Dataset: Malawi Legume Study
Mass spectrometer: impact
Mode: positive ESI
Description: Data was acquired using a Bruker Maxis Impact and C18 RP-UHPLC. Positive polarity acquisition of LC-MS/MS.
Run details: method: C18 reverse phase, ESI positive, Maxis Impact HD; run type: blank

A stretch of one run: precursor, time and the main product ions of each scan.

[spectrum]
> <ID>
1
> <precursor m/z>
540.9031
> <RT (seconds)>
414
# 质荷比  相对强度
81.031  15.5
85.065  5.2
101.096  7.8
108.086  4.9
116.073  5.1
117.090  100.0
118.093  4.2
129.047  4.2
157.107  4.2
166.128  6.0
174.993  4.9
175.133  31.8
186.125  39.6
195.123  4.9
215.145  6.9
216.147  4.6
233.176  16.3
255.160  13.5
262.190  7.3
291.217  16.8
313.198  4.2
328.759  6.5
331.205  4.4
351.263  4.6
353.310  4.6
390.259  5.2
406.218  4.9
421.181  5.4
447.291  7.0
465.345  7.8
487.344  6.9
497.275  9.5
498.291  5.4
505.333  5.1
537.567  5.9
537.614  11.6

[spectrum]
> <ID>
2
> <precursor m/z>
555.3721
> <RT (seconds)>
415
# 质荷比  相对强度
117.090  1.2
186.120  2.2
297.334  2.2
298.351  4.2
299.352  8.3
300.358  2.5
448.298  1.2
525.421  1.3
550.635  1.1
551.634  26.0
552.529  1.6
552.636  100.0
553.358  1.6
553.641  20.6
555.377  13.2

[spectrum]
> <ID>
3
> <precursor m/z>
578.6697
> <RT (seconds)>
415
# 质荷比  相对强度
133.086  1.7
161.095  1.6
167.035  1.6
171.119  1.5
174.894  1.6
233.176  1.0
246.230  1.4
247.982  1.2
298.351  4.4
299.354  2.8
326.375  8.1
327.378  2.2
341.131  1.6
346.363  1.0
351.719  1.8
353.320  2.2
397.347  1.1
408.353  1.1
408.457  1.2
415.111  1.6
419.233  1.4
420.254  1.5
420.304  1.2
427.254  1.3
441.293  1.6
445.906  1.2
480.146  2.2
481.131  1.3
512.514  1.3
521.266  1.9
530.193  1.2
538.239  1.0
549.330  1.1
562.356  1.2
575.418  5.3
578.662  100.0

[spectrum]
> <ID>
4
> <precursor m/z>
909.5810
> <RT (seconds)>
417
# 质荷比  相对强度
143.094  7.6
163.124  5.7
181.084  4.6
205.040  5.7
245.007  6.0
301.209  5.7
317.027  8.7
317.069  14.8
380.323  6.3
426.229  15.3
503.323  6.0
507.216  5.7
536.910  9.0
624.204  6.0
634.016  5.5
653.264  6.3
661.000  5.5
692.541  5.5
712.351  4.4
720.362  6.8
743.345  6.6
747.491  4.6
793.455  4.4
793.494  6.6
817.602  7.4
830.774  8.2
833.197  6.0
863.567  27.3
864.606  10.9
881.581  4.6
884.519  6.6
904.546  5.2
905.578  7.4
906.313  6.6
906.653  10.7
909.577  100.0

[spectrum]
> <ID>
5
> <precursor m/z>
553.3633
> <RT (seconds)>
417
# 质荷比  相对强度
296.335  1.0
298.348  10.1
299.350  3.5
550.630  100.0
551.633  56.2

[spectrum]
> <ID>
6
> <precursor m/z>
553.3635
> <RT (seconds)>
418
# 质荷比  相对强度
296.331  1.1
298.347  9.9
299.351  2.9
550.630  100.0
551.633  52.1
553.367  1.1

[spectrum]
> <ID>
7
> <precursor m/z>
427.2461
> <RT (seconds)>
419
# 质荷比  相对强度
81.068  4.6
90.978  9.2
111.113  7.3
129.056  5.8
145.032  6.3
150.863  6.3
157.115  5.4
189.019  15.1
226.224  4.4
228.233  4.1
275.126  6.3
293.248  4.4
311.287  11.4
312.287  4.1
314.196  5.1
315.105  4.1
315.128  6.1
322.094  4.9
322.314  6.3
324.326  14.1
333.952  4.1
359.211  5.8
365.191  4.6
368.377  8.3
407.344  4.4
408.398  5.4
409.337  4.4
425.367  4.9
427.245  100.0

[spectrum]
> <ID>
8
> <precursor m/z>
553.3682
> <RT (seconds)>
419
# 质荷比  相对强度
298.348  8.8
299.350  1.9
550.630  100.0
551.633  55.8
553.369  2.2

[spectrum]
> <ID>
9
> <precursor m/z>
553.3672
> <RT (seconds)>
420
# 质荷比  相对强度
298.347  8.3
299.351  2.5
550.630  100.0
551.633  55.6
553.364  2.1

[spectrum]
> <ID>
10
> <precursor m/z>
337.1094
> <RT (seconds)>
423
# 质荷比  相对强度
81.065  51.8
84.043  44.6
104.106  33.9
114.089  48.2
125.030  37.5
128.104  66.0
141.071  44.6
142.939  100.0
190.062  64.3
193.103  28.6
212.185  51.8
250.933  37.5
275.175  37.5
294.183  32.1
310.279  48.2
313.281  46.4
321.313  57.1
335.150  33.9

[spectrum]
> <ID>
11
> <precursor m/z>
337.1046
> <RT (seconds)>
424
# 质荷比  相对强度
111.080  3.3
128.923  4.2
135.122  4.0
137.096  3.1
184.071  2.7
198.179  3.0
219.043  3.9
253.851  4.0
268.957  3.0
279.153  3.7
321.265  2.4
337.107  100.0

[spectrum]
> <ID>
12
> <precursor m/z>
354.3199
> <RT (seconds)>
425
# 质荷比  相对强度
75.027  8.7
77.006  18.4
77.994  3.9
85.094  6.2
86.060  4.6
95.015  8.7
103.070  5.0
109.109  4.5
113.027  3.8
113.079  5.0
117.074  7.2
129.110  4.1
134.055  4.1
135.115  5.7
143.113  5.0
146.102  5.1
147.070  4.3
157.998  3.9
176.166  5.0
184.074  7.2
201.002  4.3
264.267  3.8
282.286  4.1
313.297  31.4
314.292  7.9
324.330  7.9
327.228  3.8
331.304  100.0
332.306  18.2
333.306  4.3
337.281  3.9
338.340  43.4
349.315  5.7
350.316  4.5
352.096  4.6
354.319  53.5
